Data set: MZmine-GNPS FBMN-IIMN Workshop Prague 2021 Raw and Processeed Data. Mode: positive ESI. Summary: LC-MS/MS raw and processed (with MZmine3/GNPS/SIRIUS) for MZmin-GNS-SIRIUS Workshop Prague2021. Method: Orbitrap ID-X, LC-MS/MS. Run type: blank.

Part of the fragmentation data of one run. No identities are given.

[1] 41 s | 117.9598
- 56.965 (88)
- 57.935 (109)
- 58.065 (1000)
- 58.932 (151)
- 58.942 (34)
- 58.998 (157)
- 59.073 (667)
- 59.930 (368)
- 67.951 (22)
- 75.935 (47)
- 75.945 (59)
- 76.933 (774)
- 77.008 (107)
- 82.013 (95)
- 84.959 (63)
- 86.992 (20)
- 93.946 (26)
- 94.943 (387)
- 98.961 (30)
- 100.024 (145)
- 105.003 (20)

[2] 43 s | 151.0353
- 60.995 (33)
- 65.038 (68)
- 70.941 (241)
- 70.979 (281)
- 79.006 (24)
- 84.011 (537)
- 87.993 (40)
- 88.952 (119)
- 88.990 (991)
- 100.024 (25)
- 101.025 (28)
- 102.021 (813)
- 106.004 (40)
- 107.000 (1000)
- 111.044 (21)
- 111.968 (25)
- 112.006 (70)
- 115.970 (39)
- 120.032 (71)
- 125.011 (50)
- 129.985 (38)
- 130.016 (110)

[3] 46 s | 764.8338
- 90.976 (124)
- 158.964 (91)
- 220.935 (393)
- 226.952 (170)
- 288.922 (1000)

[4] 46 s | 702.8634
- 90.976 (497)
- 158.964 (525)
- 226.951 (1000)

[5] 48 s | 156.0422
- 52.940 (92)
- 55.934 (156)
- 56.942 (50)
- 56.965 (56)
- 58.065 (47)
- 67.935 (47)
- 68.935 (61)
- 68.942 (56)
- 72.937 (1000)
- 73.937 (307)
- 74.096 (75)
- 90.947 (614)
- 91.948 (204)
- 100.952 (63)
- 113.963 (107)
- 114.948 (70)
- 114.966 (89)
- 116.966 (121)
- 118.963 (154)
- 130.981 (56)
- 132.958 (96)
- 132.978 (178)

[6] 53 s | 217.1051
- 61.010 (1000)
- 78.997 (112)
- 97.007 (104)
- 114.970 (27)
- 128.986 (52)
- 139.000 (311)
- 141.987 (24)
- 143.002 (43)
- 157.011 (498)

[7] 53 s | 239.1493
- 61.010 (1000)
- 62.018 (26)
- 63.006 (60)
- 89.059 (217)
- 90.914 (35)
- 108.925 (54)
- 116.966 (31)
- 136.920 (183)
- 137.928 (21)
- 150.950 (22)
- 151.943 (66)
- 154.930 (32)
- 178.965 (150)

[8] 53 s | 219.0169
- 61.010 (1000)
- 63.006 (56)
- 78.997 (30)
- 79.021 (31)
- 80.945 (41)
- 97.007 (23)
- 98.955 (136)
- 112.971 (159)
- 116.966 (298)
- 125.972 (21)
- 126.987 (70)
- 130.981 (519)
- 133.959 (36)
- 140.996 (191)
- 142.982 (22)
- 143.983 (43)
- 144.997 (371)
- 154.981 (30)
- 156.997 (88)
- 157.011 (30)
- 159.007 (810)
- 172.974 (37)

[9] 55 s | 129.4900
- 56.965 (169)
- 57.935 (691)
- 61.011 (191)
- 62.990 (899)
- 63.998 (126)
- 67.993 (57)
- 76.998 (268)
- 78.014 (305)
- 79.021 (248)
- 86.004 (627)
- 90.996 (82)
- 92.000 (57)
- 92.993 (210)
- 95.009 (181)
- 98.962 (202)
- 100.001 (815)
- 101.006 (1000)
- 101.999 (128)
- 102.970 (59)
- 108.017 (303)
- 110.011 (74)
- 116.972 (194)

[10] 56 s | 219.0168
- 61.010 (1000)
- 63.006 (57)
- 78.997 (25)
- 79.021 (25)
- 80.945 (67)
- 97.007 (27)
- 98.955 (217)
- 112.971 (262)
- 116.966 (491)
- 126.987 (133)
- 130.982 (917)
- 131.953 (35)
- 133.959 (26)
- 140.996 (158)
- 142.982 (47)
- 143.983 (51)
- 144.997 (640)
- 154.981 (42)
- 156.997 (172)
- 157.011 (36)
- 159.008 (706)
- 172.975 (63)

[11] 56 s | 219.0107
- 61.010 (1000)
- 63.006 (60)
- 78.997 (32)
- 79.021 (31)
- 80.945 (59)
- 97.008 (25)
- 98.956 (234)
- 112.971 (270)
- 116.966 (525)
- 126.987 (132)
- 130.982 (976)
- 131.953 (28)
- 140.997 (124)
- 141.004 (45)
- 142.982 (60)
- 143.983 (49)
- 144.998 (687)
- 154.982 (50)
- 156.998 (190)
- 157.011 (37)
- 159.010 (674)
- 172.975 (67)

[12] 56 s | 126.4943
- 55.934 (89)
- 61.010 (137)
- 62.018 (1000)
- 62.990 (110)
- 63.997 (45)
- 70.957 (328)
- 71.929 (72)
- 72.937 (296)
- 79.021 (28)
- 88.914 (39)
- 88.968 (124)
- 90.947 (273)
- 106.924 (24)
- 108.958 (22)
- 116.909 (146)
